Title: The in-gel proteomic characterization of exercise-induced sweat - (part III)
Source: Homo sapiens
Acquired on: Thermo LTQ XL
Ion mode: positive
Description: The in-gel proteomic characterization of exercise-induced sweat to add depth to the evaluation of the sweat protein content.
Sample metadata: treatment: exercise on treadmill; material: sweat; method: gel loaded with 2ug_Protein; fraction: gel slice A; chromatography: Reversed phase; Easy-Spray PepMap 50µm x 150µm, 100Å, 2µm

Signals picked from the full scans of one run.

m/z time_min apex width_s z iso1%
828.413 46.36 1.7e4 25 3 163
1201.119 46.36 1.7e4 108 2 147
1037.943 46.36 1.5e4 83 - -
1061.152 46.36 1.4e4 75 - -
1037.542 46.36 7.4e3 58 - -
1012.520 46.36 6.9e3 42 - -
416.036 46.36 5.4e3 405 - -
1051.862 46.36 5.2e3 75 - -
1394.973 46.50 7.7e3 58 - -
973.731 46.50 6.0e3 91 - -
400.984 46.50 6.0e3 58 - -
920.476 46.64 1.4e4 134 - -
795.844 46.64 1.2e4 58 - -
1060.949 46.64 1.1e4 99 - -
858.433 46.64 9.6e3 99 - -
1118.980 46.77 1.7e4 84 - -
1118.780 46.77 1.7e4 133 - -
988.277 46.77 1.4e4 150 - -
887.459 46.77 1.2e4 133 - -
987.074 46.77 1.1e4 58 - -
1034.340 46.77 1.0e4 58 - -
899.460 46.77 8.9e3 41 - -
937.296 46.77 6.7e3 75 - -
1139.338 46.91 9.9e3 116 - -
797.414 46.91 8.6e3 100 - -
918.138 46.91 8.0e3 66 - -
929.150 46.91 7.8e3 150 - -
361.025 46.91 4.7e3 41 - -
1041.747 47.04 4.5e4 41 - -
1047.151 47.04 4.3e4 25 - -
1041.947 47.04 3.2e4 41 - -
1047.550 47.04 2.3e4 58 - -
1050.750 47.04 2.1e4 58 - -
1050.550 47.04 2.0e4 58 - -
1118.580 47.04 1.6e4 150 - -
1047.753 47.04 1.3e4 42 - -
1038.343 47.04 1.3e4 116 - -
932.817 47.04 1.2e4 67 - -
934.980 47.04 9.0e3 75 - -
1268.905 47.04 8.7e3 50 - -
1144.573 47.04 8.3e3 75 - -
1015.522 47.04 8.0e3 133 - -
446.119 47.04 6.3e3 295 - -
1180.115 47.04 5.7e3 91 - -
985.870 47.04 5.4e3 67 - -
1065.354 47.19 2.7e4 42 - -
961.862 47.19 1.0e4 141 - -
931.813 47.19 8.5e3 109 - -
439.721 47.19 7.1e3 66 - -
489.054 47.19 5.1e3 100 - -
431.085 47.33 8.7e3 753 - -
985.671 47.33 7.9e3 83 - -
367.013 47.33 7.3e3 50 - -
1205.119 47.33 7.3e3 101 - -
1112.085 47.33 7.1e3 83 - -
888.868 47.33 7.0e3 50 - -
1015.928 47.33 4.9e3 50 - -
1172.115 47.46 1.1e4 91 - -
1067.818 47.46 8.2e3 58 - -
943.891 47.46 7.5e3 66 - -
965.064 47.46 6.9e3 66 - -
1106.827 47.46 5.6e3 109 - -
894.009 47.46 5.6e3 75 2 80
1107.777 47.46 5.2e3 117 - -
1131.328 47.46 4.8e3 33 - -
919.114 47.60 2.5e4 25 - -
1019.550 47.60 2.1e4 42 - -
1147.563 47.60 1.1e4 42 - -
1121.781 47.60 8.9e3 42 - -
1391.978 47.60 8.0e3 92 - -
870.211 47.60 8.0e3 124 - -
934.818 47.60 6.2e3 66 - -
1394.723 47.60 5.9e3 58 - -
477.158 47.74 1.4e4 42 - -
1112.175 47.74 1.1e4 133 - -
1117.577 47.74 8.7e3 109 - -
1041.744 47.88 3.1e4 33 - -
1140.590 47.88 2.9e4 50 2 109
432.885 47.88 5.7e3 294 - -
877.966 48.02 3.9e4 25 1 53
1139.841 48.02 9.1e3 83 - -
1111.178 48.02 8.7e3 125 - -
836.191 48.02 3.9e3 50 - -
1232.112 48.16 1.8e4 34 2 75
1117.977 48.16 8.5e3 75 - -
984.271 48.16 7.1e3 207 - -
1216.528 48.16 6.7e3 158 - -
836.494 48.16 5.8e3 51 - -
777.388 48.16 4.3e3 67 - -
1243.269 48.16 4.3e3 125 - -
835.943 48.29 8.3e3 67 - -
988.475 48.29 7.6e3 67 - -
920.145 48.29 7.2e3 42 - -
1202.373 48.29 5.2e3 100 - -
865.711 48.29 4.0e3 50 - -
1061.152 48.43 9.9e3 83 - -
897.909 48.43 6.2e3 67 - -
887.129 48.43 5.6e3 92 - -
795.845 48.43 5.3e3 91 - -
742.385 48.43 5.2e3 75 - -
1107.082 48.58 7.8e3 59 - -
1354.259 48.58 7.1e3 83 - -
1242.931 48.58 5.5e3 75 - -
952.034 48.58 4.3e3 50 - -
1026.543 48.72 2.2e4 34 - -
1201.368 48.72 1.8e4 34 - -
1201.118 48.72 1.2e4 50 2 155
1067.817 48.72 3.9e3 75 - -
1109.574 48.86 6.4e3 75 - -
1061.550 48.86 6.2e3 50 - -
658.238 48.86 5.6e3 183 - -
372.100 48.86 5.2e3 75 - -
794.986 48.86 4.5e3 49 - -
403.121 48.99 1.5e4 33 - -
1216.774 48.99 9.5e3 58 - -
985.671 48.99 6.2e3 83 - -
1204.580 48.99 4.9e3 117 - -
417.033 48.99 3.8e3 182 - -
1115.384 49.13 1.6e4 58 - -
1115.184 49.13 1.1e4 33 - -
1648.180 49.13 8.7e3 25 - -
947.657 49.13 6.4e3 125 - -
1047.549 49.27 6.6e3 49 - -
1047.750 49.27 5.0e3 33 - -
1004.296 49.27 4.9e3 41 - -
1037.540 49.27 4.6e3 116 - -
1232.617 49.40 3.5e3 41 - -
1005.494 49.54 2.5e4 25 - -
1047.150 49.54 8.2e3 75 - -
1038.142 49.54 4.9e3 67 - -
1423.880 49.68 2.3e4 26 - -
1424.131 49.68 2.2e4 26 - -
1374.215 49.82 3.7e4 26 - -
1042.345 49.82 4.0e3 67 - -
990.676 49.82 3.6e3 83 - -
473.963 49.96 3.8e3 50 - -
905.266 49.96 2.4e3 58 - -
988.475 50.11 5.0e3 34 - -
898.412 50.11 3.8e3 115 - -
704.685 50.24 1.8e4 33 - -
1058.026 50.24 1.4e4 41 - -
489.055 50.24 6.0e3 605 - -
578.126 50.64 4.2e3 83 - -
519.138 50.78 5.8e3 265 - -
646.985 51.04 4.0e4 47 1 31
464.944 51.04 3.6e4 70 - -
776.943 51.04 3.1e4 39 1 21
350.953 51.04 2.1e4 86 - -
356.069 51.04 1.9e4 670 - -
413.947 51.04 1.7e4 54 - -
698.927 51.04 1.6e4 47 - -
386.929 51.04 1.6e4 78 - -
350.982 51.04 1.6e4 202 - -
668.967 51.04 1.5e4 31 - -
677.914 51.04 1.2e4 31 1 68
392.946 51.04 1.1e4 70 - -
377.928 51.04 9.7e3 70 - -
725.945 51.04 9.3e3 39 - -
690.949 51.04 8.7e3 39 - -
388.926 51.04 8.5e3 47 - -
401.893 51.04 8.1e3 62 - -
470.961 51.04 7.9e3 70 - -
523.982 51.04 7.8e3 86 - -
424.883 51.04 7.4e3 78 - -
354.974 51.04 7.4e3 62 - -
577.125 51.04 7.0e3 594 - -
416.006 51.04 7.0e3 54 - -
419.964 51.04 6.8e3 62 - -
835.693 51.04 6.5e3 39 - -
502.899 51.04 6.3e3 70 - -
1234.091 51.04 6.2e3 71 - -
834.901 51.04 5.8e3 39 - -
407.928 51.04 5.4e3 47 - -
358.965 51.04 5.1e3 62 - -
432.951 51.04 4.7e3 107 - -
714.898 51.04 4.6e3 54 - -
410.973 51.04 4.5e3 47 - -
565.108 51.04 4.4e3 30 - -
391.979 51.04 4.2e3 97 - -
358.065 51.04 4.2e3 79 - -
782.959 51.04 4.1e3 39 - -
708.956 51.04 4.0e3 39 - -
376.976 51.04 4.0e3 86 - -
434.946 51.04 3.5e3 70 - -
432.907 51.04 3.2e3 62 - -
549.921 51.04 3.1e3 31 - -
356.970 51.16 2.0e4 86 - -
452.957 51.16 1.7e4 70 - -
396.957 51.16 1.7e4 78 - -
474.939 51.16 1.3e4 78 - -
402.901 51.16 1.2e4 78 - -
595.138 51.16 9.4e3 23 - -
704.943 51.16 7.5e3 39 - -
352.949 51.16 6.0e3 47 - -
448.967 51.16 5.7e3 62 - -
706.939 51.16 5.6e3 39 - -
373.098 51.16 5.2e3 241 - -
404.897 51.16 5.0e3 109 - -
447.963 51.16 2.7e3 47 - -
527.209 51.29 1.1e4 54 - -
359.169 51.29 8.4e3 47 - -
418.995 51.29 6.7e3 158 - -
445.965 51.29 5.9e3 78 - -
469.983 51.29 5.2e3 62 - -
963.864 51.29 4.4e3 86 - -
426.879 51.29 4.1e3 54 - -
461.905 51.29 3.7e3 54 - -
380.980 51.29 3.4e3 47 - -
382.969 51.29 3.2e3 78 - -
522.903 51.43 5.9e3 102 - -
403.890 51.43 4.4e3 62 - -
447.116 51.43 4.1e3 447 - -
486.927 51.43 3.5e3 70 - -
1042.142 51.43 3.0e3 63 - -
593.157 51.43 3.0e3 161 - -
524.900 51.43 2.7e3 86 - -
924.816 51.56 6.4e3 78 3 125
683.096 51.56 6.2e3 31 - -
988.477 51.56 5.5e3 180 - -
575.121 51.56 5.3e3 31 - -
605.080 51.56 5.1e3 55 - -
1204.582 51.56 3.0e3 55 - -
373.080 51.69 5.4e3 647 - -
990.873 51.69 4.0e3 78 - -
1064.153 51.69 3.7e3 69 - -
360.027 51.81 8.8e3 711 - -
883.871 51.81 3.3e3 77 - -
430.887 52.08 6.0e3 710 - -
1113.781 52.08 5.3e3 93 - -
371.315 52.21 1.1e4 975 - -
393.014 52.34 1.2e4 45 - -
577.030 52.34 8.1e3 30 - -
505.102 52.34 8.1e3 89 - -
403.008 52.34 5.7e3 53 - -
381.026 52.34 5.5e3 37 - -
705.014 52.34 4.9e3 69 - -
363.016 52.34 4.7e3 19 - -
483.352 52.47 1.3e4 61 - -
500.379 52.53 4.2e3 54 - -
372.319 52.53 3.1e3 165 - -
651.145 52.53 2.6e3 110 - -
1116.380 52.60 5.0e3 85 - -
965.065 52.60 3.1e3 93 - -
1057.028 52.60 2.8e3 48 - -
924.981 52.71 5.4e3 78 - -
1242.933 52.71 4.2e3 62 - -
928.651 52.71 3.3e3 41 - -
929.984 52.83 7.9e3 38 - -
1113.984 52.83 3.3e3 58 - -
1184.140 52.97 7.8e3 32 - -
1056.521 53.10 3.3e3 70 - -
563.073 53.10 2.3e3 38 - -
831.427 53.10 2.2e3 56 - -
925.651 53.37 3.8e3 131 - -
1256.957 53.50 1.3e4 31 - -
930.816 53.50 5.4e3 64 - -
417.033 53.50 4.1e3 233 - -
593.156 53.50 2.7e3 103 - -
961.860 53.77 7.5e3 99 - -
932.199 53.77 5.5e3 102 - -
924.816 53.77 4.6e3 64 2 77
445.966 53.77 2.4e3 40 - -
357.049 53.89 4.9e3 64 - -
1112.378 53.89 4.1e3 48 - -
835.694 53.89 3.6e3 80 - -
407.203 53.89 3.5e3 54 - -
835.445 53.89 3.3e3 97 - -
415.052 53.97 5.1e3 24 - -
1456.990 53.97 3.5e3 32 - -
520.138 53.97 2.9e3 134 - -
777.389 53.97 2.2e3 64 - -
1141.056 54.17 2.1e4 34 - -
1140.803 54.17 1.6e4 34 2 142
1113.782 54.17 6.5e3 42 - -
932.449 54.31 4.5e3 115 - -
988.675 54.31 3.5e3 103 - -
831.426 54.31 3.2e3 106 - -
434.158 54.44 6.9e3 37 - -
658.844 54.44 2.9e3 70 - -
397.207 54.55 8.2e3 29 - -
383.240 54.68 5.6e3 58 - -
1242.929 54.68 3.7e3 62 - -
628.186 54.68 2.8e3 34 - -
506.103 54.68 2.0e3 57 - -
390.204 54.79 8.3e3 20 - -
1255.626 54.79 8.1e3 54 - -
962.061 54.79 6.2e3 118 - -
961.660 55.01 8.7e3 130 - -
543.376 55.01 7.3e3 59 - -
984.271 55.01 4.7e3 122 - -
1116.380 55.01 3.6e3 70 - -
428.890 55.15 3.4e3 348 - -
367.993 55.15 3.3e3 53 - -
898.411 55.15 3.2e3 78 - -
455.224 55.21 1.1e4 12 - -
471.189 55.21 7.6e3 12 - -
415.232 55.21 5.4e3 12 - -
832.094 55.27 5.5e3 57 - -
369.121 55.27 4.7e3 290 - -
1112.382 55.27 4.3e3 71 - -
930.650 55.31 6.0e3 22 - -
928.488 55.31 5.4e3 32 - -
477.366 55.31 3.2e3 60 - -
400.984 55.31 3.1e3 129 - -
1116.181 55.35 6.9e3 50 - -
475.003 55.35 2.5e3 32 - -
964.063 55.43 4.7e3 59 - -
593.156 55.43 2.8e3 45 - -
372.319 55.51 2.5e3 166 - -
1113.580 55.69 1.1e4 59 - -
927.152 55.69 7.2e3 38 - -
578.127 55.69 3.0e3 197 - -
932.199 55.74 3.9e3 51 - -
490.055 55.74 2.4e3 129 - -
930.815 55.85 5.8e3 94 - -
1107.071 55.85 4.0e3 31 - -
435.235 55.98 1.3e4 38 - -
455.225 55.98 1.0e4 34 - -
395.243 55.98 4.5e3 31 - -
498.195 56.06 2.7e4 21 - -
458.202 56.06 9.8e3 21 - -
476.213 56.06 7.3e3 21 - -
925.151 56.06 3.4e3 125 - -
521.137 56.06 1.9e3 42 - -
383.240 56.20 2.4e3 31 - -
353.230 56.32 7.0e3 37 - -
404.240 56.32 6.0e3 23 - -
930.650 56.45 5.6e3 69 - -
1116.382 56.57 3.7e3 71 - -
558.420 56.70 4.4e4 54 1 31
579.350 56.70 3.7e3 39 - -
607.402 56.81 5.9e3 54 - -
835.945 56.81 3.7e3 61 - -
1115.783 56.81 3.1e3 54 - -
407.300 56.81 2.1e3 44 - -
687.473 56.94 5.5e3 24 - -
579.121 56.94 2.1e3 75 - -
1069.931 57.08 2.2e4 31 - -
1069.262 57.08 8.5e3 24 - -
437.019 57.08 3.4e3 61 - -
520.138 57.08 2.1e3 39 - -
962.061 57.08 1.9e3 29 - -
413.266 57.22 2.0e3 53 - -
1116.379 57.31 3.7e3 15 - -
593.157 57.31 2.9e3 68 - -
434.882 57.31 2.4e3 61 - -
507.255 57.34 1.1e4 15 - -
393.297 57.34 4.5e3 149 - -
427.266 57.34 3.0e3 23 - -
376.899 57.34 2.4e3 29 - -
651.144 57.34 2.3e3 31 - -
352.239 57.34 1.9e3 111 - -
987.074 57.46 4.9e3 61 - -
932.199 57.46 4.3e3 37 - -
358.066 57.46 2.1e3 47 - -
432.085 57.46 1.5e3 39 - -
1015.071 57.59 3.5e3 45 - -
985.073 57.70 2.0e4 45 - -
528.010 57.70 1.7e4 30 - -
985.271 57.70 1.7e4 38 - -
987.275 57.70 1.6e4 45 1 55
506.028 57.70 5.8e3 30 - -
990.873 57.70 3.1e3 53 - -
987.475 57.83 2.8e4 40 1 17
987.676 57.83 2.5e4 52 - -
987.876 57.83 2.3e4 40 - -
984.872 57.83 2.2e4 53 - -
988.076 57.83 1.9e4 32 - -
984.472 57.83 1.7e4 40 1 55
657.234 57.83 1.0e4 45 - -
964.464 57.83 7.1e3 52 - -
658.843 57.83 6.4e3 38 - -
1230.587 57.83 5.8e3 45 - -
1230.840 57.83 5.5e3 47 - -
367.256 57.83 5.3e3 31 - -
1243.264 57.83 4.0e3 40 - -
1116.179 57.83 3.7e3 60 - -
965.065 57.83 3.5e3 40 - -
961.261 57.83 3.5e3 37 - -
1166.806 57.83 3.2e3 40 - -
561.360 57.97 1.9e4 39 1 36
392.993 57.97 1.1e4 38 - -
1216.776 57.97 6.3e3 60 2 99
897.910 58.09 4.5e4 58 2 101
777.388 58.09 1.1e4 31 - -
742.376 58.09 1.0e4 45 - -
883.371 58.09 9.5e3 39 2 62
381.225 58.09 8.3e3 31 - -
361.025 58.09 7.2e3 184 - -
1216.528 58.09 6.6e3 47 2 136
831.761 58.09 6.6e3 45 - -
902.725 58.09 2.9e3 55 - -
371.011 58.22 2.8e4 35 - -
353.247 58.22 2.1e4 43 - -
367.210 58.22 4.9e3 43 - -
425.310 58.34 2.6e4 57 - -
351.216 58.34 2.2e4 35 - -
369.227 58.34 1.7e4 57 - -
371.279 58.45 3.4e4 27 - -
411.123 58.67 4.2e4 22 - -
